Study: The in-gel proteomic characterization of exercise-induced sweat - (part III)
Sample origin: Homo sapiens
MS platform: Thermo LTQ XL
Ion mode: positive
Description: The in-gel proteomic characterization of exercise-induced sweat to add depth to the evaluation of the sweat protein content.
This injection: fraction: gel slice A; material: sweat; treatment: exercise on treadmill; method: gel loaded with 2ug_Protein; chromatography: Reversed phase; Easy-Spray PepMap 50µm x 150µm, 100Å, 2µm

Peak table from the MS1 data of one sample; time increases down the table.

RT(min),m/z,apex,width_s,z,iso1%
23.15,444.073,2.3e4,65,-,-
23.15,557.019,2.2e4,58,-,-
23.15,904.018,2.1e4,58,1,78
23.15,1308.124,2.0e4,34,-,-
23.15,772.360,1.9e4,35,-,-
23.15,943.974,1.7e4,50,-,-
23.15,830.400,1.7e4,65,-,-
23.15,899.058,1.6e4,68,-,-
23.15,1051.005,1.5e4,58,-,-
23.15,371.076,1.3e4,65,-,-
23.27,1261.162,4.6e4,104,1,84
23.27,574.992,3.1e4,174,-,-
23.27,440.081,2.9e4,84,-,-
23.27,943.052,1.9e4,28,-,-
23.27,408.996,1.5e4,135,-,-
23.27,997.037,1.3e4,42,-,-
23.27,466.971,1.3e4,28,-,-
23.39,1306.130,3.4e4,84,-,-
23.39,1413.102,3.1e4,105,-,-
23.39,1699.240,3.0e4,28,1,119
23.39,889.023,2.5e4,50,-,-
23.39,1294.185,2.0e4,65,-,-
23.39,1335.185,1.9e4,42,-,-
23.39,905.081,1.5e4,50,-,-
23.39,516.004,1.2e4,65,-,-
23.51,1307.125,4.7e4,104,-,-
23.51,1335.085,4.2e4,98,-,-
23.51,737.382,4.1e4,106,-,-
23.51,443.061,3.4e4,64,-,-
23.51,421.033,3.0e4,64,-,-
23.51,582.109,2.2e4,94,-,-
23.51,739.085,2.2e4,124,-,-
23.51,684.123,2.1e4,39,-,-
23.51,904.118,2.0e4,93,-,-
23.61,861.081,4.3e4,90,-,-
23.61,747.838,4.0e4,28,-,-
23.61,740.078,3.9e4,126,-,-
23.61,938.997,3.8e4,132,-,-
23.61,510.954,3.7e4,83,-,-
23.61,442.276,3.7e4,35,-,-
23.61,444.281,3.5e4,76,-,-
23.61,427.006,3.2e4,182,-,-
23.61,405.043,2.9e4,132,-,-
23.61,921.050,2.7e4,152,-,-
23.61,869.062,2.5e4,97,-,-
23.61,863.205,2.0e4,63,-,-
23.69,713.429,4.6e4,42,-,-
23.69,880.459,4.1e4,48,-,-
23.69,455.259,3.8e4,56,-,-
23.69,1472.887,3.8e4,48,2,96
23.69,706.774,3.5e4,29,-,-
23.69,440.249,3.3e4,42,-,-
23.69,441.031,3.1e4,98,-,-
23.69,395.239,3.0e4,56,-,-
23.69,862.781,2.8e4,35,-,-
23.69,436.256,2.7e4,69,-,-
23.69,401.239,2.5e4,49,-,-
23.69,595.307,2.4e4,124,-,-
23.69,495.985,2.0e4,110,-,-
23.69,1701.245,1.9e4,42,-,-
23.77,909.029,4.6e4,118,-,-
23.77,421.079,4.2e4,124,-,-
23.77,445.119,3.6e4,309,-,-
23.77,724.116,3.4e4,116,-,-
23.77,1315.077,3.1e4,56,-,-
23.77,937.986,3.1e4,84,-,-
23.77,488.980,2.9e4,204,-,-
23.77,500.998,2.9e4,212,-,-
23.77,1353.056,2.4e4,63,-,-
23.77,419.043,2.2e4,197,-,-
23.77,373.244,1.8e4,58,-,-
23.87,467.970,4.2e4,144,-,-
23.87,879.058,3.5e4,138,-,-
23.87,1338.136,3.4e4,65,-,-
23.87,908.029,2.9e4,98,-,-
23.87,1339.091,2.5e4,42,-,-
23.87,560.065,2.4e4,89,-,-
23.87,1314.072,2.4e4,90,-,-
23.87,508.987,2.0e4,101,-,-
23.97,1263.160,3.4e4,98,-,-
23.97,1332.195,2.8e4,84,-,-
23.97,429.943,2.4e4,175,-,-
23.97,471.973,2.4e4,117,-,-
23.97,479.249,2.3e4,101,-,-
23.97,944.049,1.9e4,119,-,-
23.97,651.556,1.7e4,110,-,-
23.97,404.051,1.5e4,97,-,-
24.10,896.016,4.3e4,97,-,-
24.10,457.055,3.9e4,139,-,-
24.10,1698.240,3.5e4,76,1,73
24.10,460.008,3.4e4,174,-,-
24.10,918.990,2.6e4,123,-,-
24.10,929.036,2.6e4,167,-,-
24.10,421.087,2.6e4,102,-,-
24.10,999.067,2.4e4,99,-,-
24.10,556.971,2.2e4,159,-,-
24.10,996.049,2.1e4,91,-,-
24.10,1334.188,1.9e4,28,-,-
24.10,680.089,1.8e4,67,-,-
24.20,907.059,3.4e4,67,-,-
24.20,509.946,3.0e4,137,-,-
24.20,574.001,2.9e4,167,-,-
24.20,889.025,2.4e4,48,-,-
24.20,598.313,2.2e4,53,-,-
24.20,1339.077,2.1e4,53,-,-
24.20,977.073,2.0e4,40,-,-
24.20,770.358,1.7e4,48,-,-
24.32,885.027,3.1e4,126,-,-
24.32,929.996,2.9e4,111,-,-
24.32,406.028,2.5e4,104,-,-
24.32,1287.112,2.2e4,34,-,-
24.32,505.010,1.5e4,73,-,-
24.32,720.353,1.5e4,53,-,-
24.32,500.968,1.3e4,40,-,-
24.43,484.974,3.5e4,145,-,-
24.43,426.271,3.4e4,69,-,-
24.43,772.359,3.3e4,33,-,-
24.43,943.057,1.8e4,54,-,-
24.43,549.282,1.5e4,54,-,-
24.55,701.419,2.0e4,111,-,-
24.55,581.340,1.8e4,59,-,-
24.55,480.969,1.8e4,95,-,-
24.55,589.049,1.6e4,125,-,-
24.66,666.344,3.0e4,130,-,-
24.66,684.122,2.9e4,60,-,-
24.66,524.270,2.4e4,40,-,-
24.66,882.038,2.2e4,83,-,-
24.66,503.106,2.2e4,1030,-,-
24.66,881.174,1.8e4,69,-,-
24.77,668.145,2.0e4,151,-,-
24.77,856.120,1.7e4,96,-,-
24.77,360.027,1.5e4,246,-,-
24.77,518.941,1.3e4,48,-,-
24.77,630.076,9.2e3,48,-,-
24.87,487.004,4.7e4,219,-,-
24.87,502.996,1.3e4,41,-,-
24.98,782.273,3.0e4,34,3,95
24.98,546.252,2.2e4,63,-,-
24.98,442.276,2.1e4,34,-,-
24.98,496.960,1.5e4,42,-,-
25.09,686.834,3.0e4,36,-,-
25.09,625.334,1.9e4,36,-,-
25.09,468.072,1.6e4,66,-,-
25.21,552.305,4.6e4,22,-,-
25.21,1103.604,3.2e4,22,-,-
25.21,826.356,2.0e4,29,-,-
25.21,806.474,1.3e4,36,-,-
25.21,449.053,1.3e4,118,-,-
25.34,489.084,1.4e4,104,-,-
25.34,836.432,1.4e4,69,-,-
25.34,475.216,1.2e4,66,-,-
25.46,1121.587,4.0e4,22,-,-
25.46,658.766,3.4e4,37,-,-
25.46,581.280,2.6e4,22,-,-
25.58,1301.658,4.0e4,22,-,-
25.58,455.026,1.5e4,127,-,-
25.70,471.035,3.2e4,130,-,-
25.70,488.270,2.8e4,59,-,-
25.70,1010.135,2.1e4,44,-,-
25.70,453.233,1.1e4,124,-,-
25.70,489.028,1.1e4,127,-,-
25.70,361.025,8.7e3,104,-,-
25.83,758.686,4.7e4,23,-,-
25.83,928.755,3.8e4,22,3,156
25.83,866.394,2.5e4,37,-,-
25.83,759.018,1.5e4,44,-,-
25.83,993.108,1.3e4,37,-,-
25.83,511.066,1.3e4,89,-,-
25.83,512.196,8.2e3,59,-,-
25.83,369.232,8.0e3,30,-,-
25.95,638.286,2.2e4,30,-,-
25.95,466.006,1.9e4,104,-,-
25.95,507.260,1.6e4,44,-,-
25.95,424.038,1.3e4,133,-,-
25.95,425.029,1.2e4,113,-,-
25.95,490.976,1.2e4,129,-,-
25.95,427.990,1.0e4,285,-,-
25.95,634.959,1.0e4,82,-,-
25.95,648.974,1.0e4,52,-,-
26.07,626.974,4.3e4,59,-,-
26.07,566.114,3.2e4,75,-,-
26.07,463.105,2.3e4,106,-,-
26.07,465.064,1.1e4,159,-,-
26.07,724.994,1.1e4,121,-,-
26.20,588.096,3.3e4,89,-,-
26.20,455.097,2.5e4,52,-,-
26.20,401.239,2.3e4,44,-,-
26.20,770.035,2.3e4,45,-,-
26.20,439.069,9.1e3,121,-,-
26.20,487.082,9.0e3,115,-,-
26.32,659.317,3.8e4,22,-,-
26.32,617.019,3.2e4,82,-,-
26.32,768.038,1.9e4,44,-,-
26.32,646.979,1.8e4,67,-,-
26.32,636.319,1.6e4,60,-,-
26.32,690.128,1.6e4,96,-,-
26.32,577.045,1.3e4,59,-,-
26.32,461.985,1.3e4,104,-,-
26.32,467.981,1.3e4,59,-,-
26.43,445.058,4.3e4,112,-,-
26.43,573.297,4.0e4,22,-,-
26.43,908.408,3.6e4,22,-,-
26.43,550.273,3.3e4,30,-,-
26.43,611.000,3.1e4,97,-,-
26.43,486.054,2.9e4,120,-,-
26.43,446.000,2.9e4,133,-,-
26.43,599.009,2.2e4,90,-,-
26.43,507.033,2.0e4,114,-,-
26.43,625.965,2.0e4,82,-,-
26.43,405.035,1.2e4,123,-,-
26.43,619.001,1.1e4,44,-,-
26.43,555.044,1.0e4,59,-,-
26.43,612.996,8.2e3,52,-,-
26.43,619.969,8.0e3,52,-,-
26.56,1288.637,3.8e4,23,-,-
26.56,563.242,3.7e4,46,-,-
26.56,1046.511,3.2e4,31,-,-
26.56,562.990,2.5e4,23,-,-
26.56,362.022,2.0e4,206,-,-
26.56,658.238,1.4e4,150,-,-
26.56,487.026,1.2e4,52,-,-
26.56,618.052,1.2e4,60,-,-
26.69,598.064,4.2e4,45,-,-
26.69,487.046,2.3e4,128,-,-
26.69,965.983,1.4e4,90,-,-
26.69,721.039,1.4e4,46,-,-
26.82,402.245,1.5e4,38,-,-
26.82,516.988,9.7e3,47,-,-
26.94,798.374,4.3e4,23,-,-
26.94,1265.637,2.9e4,31,-,-
26.94,819.357,2.8e4,39,-,-
26.94,384.003,2.2e4,162,-,-
26.94,542.820,2.1e4,31,-,-
26.94,870.505,1.8e4,53,-,-
26.94,428.009,8.8e3,134,-,-
26.94,474.954,6.1e3,102,-,-
27.07,851.746,3.2e4,31,-,-
27.07,425.009,2.3e4,147,-,-
27.20,1232.511,4.2e4,24,1,63
27.20,843.341,3.5e4,24,2,88
27.20,1104.175,1.9e4,31,-,-
27.20,851.321,1.9e4,39,-,-
27.20,1126.158,1.7e4,47,-,-
27.20,424.990,1.3e4,209,-,-
27.20,1117.486,1.2e4,31,-,-
27.20,454.951,1.2e4,142,-,-
27.20,688.114,8.3e3,54,-,-
27.20,431.085,7.7e3,78,-,-
27.33,426.014,4.7e4,172,-,-
27.33,400.035,4.5e4,147,-,-
27.33,605.312,1.9e4,24,-,-
27.33,444.996,1.7e4,187,-,-
27.33,698.334,1.6e4,100,-,-
27.46,839.860,3.8e4,24,-,-
27.46,504.107,6.3e3,199,-,-
27.59,777.275,2.9e4,47,-,-
27.59,601.311,1.9e4,23,-,-
27.59,438.979,1.4e4,166,-,-
27.59,403.028,1.3e4,194,-,-
27.59,729.350,1.2e4,71,-,-
27.59,675.134,1.2e4,39,-,-
27.59,917.139,1.2e4,39,-,-
27.72,492.919,3.0e4,31,-,-
27.72,1119.121,2.7e4,31,-,-
27.72,607.273,1.3e4,55,-,-
27.72,708.121,9.1e3,55,-,-
27.85,618.319,2.4e4,47,-,-
27.85,575.812,2.3e4,31,-,-
27.85,378.053,1.6e4,163,-,-
27.85,686.138,7.3e3,63,-,-
27.85,446.118,6.7e3,120,-,-
27.98,684.122,2.1e4,71,-,-
27.98,475.105,9.4e3,71,-,-
27.98,596.070,7.6e3,88,-,-
27.98,559.021,7.0e3,39,-,-
27.98,539.037,6.7e3,72,-,-
27.98,360.042,6.3e3,63,-,-
28.12,1157.592,2.6e4,24,-,-
28.12,975.400,1.9e4,39,-,-
28.12,424.018,1.2e4,125,-,-
28.12,391.966,9.2e3,39,-,-
28.12,430.887,5.4e3,86,-,-
28.25,593.279,3.6e4,48,-,-
28.25,618.053,1.1e4,56,-,-
28.25,497.966,1.1e4,127,-,-
28.25,394.943,9.0e3,151,-,-
28.25,392.939,6.9e3,88,-,-
28.38,409.035,2.6e4,112,-,-
28.38,673.993,2.5e4,40,-,-
28.38,674.662,1.2e4,40,-,-
28.38,529.059,1.0e4,96,-,-
28.38,378.017,9.8e3,191,-,-
28.51,705.843,1.2e4,56,-,-
28.51,604.275,1.2e4,33,-,-
28.51,507.077,1.0e4,72,-,-
28.65,370.004,2.8e4,151,-,-
28.65,920.911,1.5e4,72,-,-
28.65,725.102,1.4e4,65,-,-
28.65,371.980,1.3e4,128,-,-
28.65,823.396,1.3e4,81,-,-
28.65,411.972,8.4e3,120,-,-
28.65,489.056,7.2e3,64,-,-
28.65,596.022,6.5e3,65,-,-
28.65,427.300,6.0e3,56,-,-
28.79,369.985,3.8e4,191,-,-
28.79,561.018,6.4e3,80,-,-
28.92,932.528,3.4e4,57,-,-
28.92,967.945,2.8e4,24,-,-
28.92,383.974,2.8e4,191,-,-
28.92,697.313,2.0e4,32,-,-
29.06,897.411,3.8e4,48,-,-
29.06,581.318,3.6e4,49,2,43
29.06,766.371,2.4e4,40,-,-
29.06,670.009,1.9e4,56,-,-
29.06,658.844,6.6e3,120,-,-
29.19,775.369,2.7e4,40,2,87
29.19,389.991,2.2e4,215,-,-
29.19,706.104,1.9e4,48,-,-
29.19,363.053,1.8e4,183,-,-
29.19,499.275,1.8e4,32,-,-
29.19,543.276,7.9e3,64,-,-
29.32,623.311,3.7e4,32,-,-
29.32,355.972,1.9e4,167,-,-
29.32,671.934,1.6e4,87,-,-
29.32,369.012,1.6e4,206,-,-
29.32,1002.922,1.5e4,32,-,-
29.32,625.024,1.3e4,103,-,-
29.45,1012.523,3.6e4,24,-,-
29.45,662.710,3.4e4,32,-,-
29.45,399.946,2.7e4,151,-,-
29.45,934.463,1.9e4,79,-,-
29.45,700.336,1.6e4,40,-,-
29.59,662.509,3.8e4,32,-,-
29.59,706.399,2.8e4,48,-,-
29.59,926.505,2.0e4,32,-,-
29.59,371.315,1.2e4,386,-,-
29.59,726.073,7.3e3,79,-,-
29.59,606.971,6.3e3,103,-,-
29.59,716.096,6.1e3,64,-,-
29.72,921.902,2.7e4,24,2,76
29.72,715.276,1.7e4,111,-,-
29.72,398.939,8.4e3,128,-,-
29.72,369.121,5.2e3,64,-,-
29.86,886.900,4.7e4,24,-,-
29.86,531.287,3.1e4,56,-,-
29.86,499.102,1.6e4,56,-,-
29.86,654.983,1.1e4,168,-,-
29.86,399.998,9.2e3,79,-,-
29.99,723.346,4.6e4,31,-,-
29.99,882.914,2.6e4,63,2,74
29.99,630.289,2.6e4,24,-,-
30.11,471.074,3.9e4,128,-,-
30.11,647.324,2.9e4,32,1,32
30.11,371.937,1.6e4,167,-,-
30.11,383.022,8.1e3,175,-,-
30.25,357.948,1.2e4,192,-,-
30.25,376.969,5.9e3,56,-,-
30.51,559.307,3.9e4,24,-,-
30.51,684.123,2.2e4,64,-,-
30.51,489.055,6.3e3,39,-,-
30.64,696.402,3.9e4,23,-,-
30.64,387.053,3.6e4,97,1,23
30.64,1028.502,3.5e4,23,-,-
30.64,565.281,1.9e4,31,-,-
30.64,461.108,1.2e4,136,-,-
30.64,411.011,8.6e3,72,-,-
30.64,393.998,7.0e3,56,-,-
30.77,730.388,4.6e4,40,-,-
30.77,512.196,1.8e4,120,-,-
30.77,411.031,1.4e4,72,-,-
30.77,373.997,1.3e4,212,-,-
30.90,800.407,2.7e4,33,-,-
30.90,722.346,2.4e4,48,-,-
30.90,434.061,9.6e3,184,-,-
30.90,446.119,7.3e3,56,-,-
31.03,1194.602,3.7e4,49,2,135
31.03,951.477,3.7e4,25,-,-
31.03,959.123,3.6e4,25,3,144
31.03,904.771,2.8e4,57,3,149
31.03,1012.808,2.3e4,41,3,204
31.03,551.014,2.0e4,149,-,-
31.03,883.369,1.8e4,41,-,-
31.03,515.037,1.0e4,128,-,-
31.03,365.009,7.6e3,73,-,-
31.18,696.822,4.6e4,25,-,-
31.18,940.040,4.2e4,25,-,-
31.18,896.903,3.5e4,33,-,-
31.18,375.993,3.0e4,249,-,-
31.18,766.399,2.9e4,33,-,-
31.18,631.318,1.5e4,50,-,-
31.18,706.351,9.8e3,89,-,-
31.18,431.018,9.3e3,89,-,-
31.32,703.334,3.1e4,25,-,-
31.32,562.468,2.6e4,33,-,-
31.32,562.668,2.5e4,33,-,-
31.32,828.426,2.4e4,33,-,-
31.32,562.869,2.3e4,49,-,-
31.32,892.391,2.1e4,73,-,-
31.32,629.031,1.5e4,113,-,-
31.32,640.946,1.4e4,65,-,-
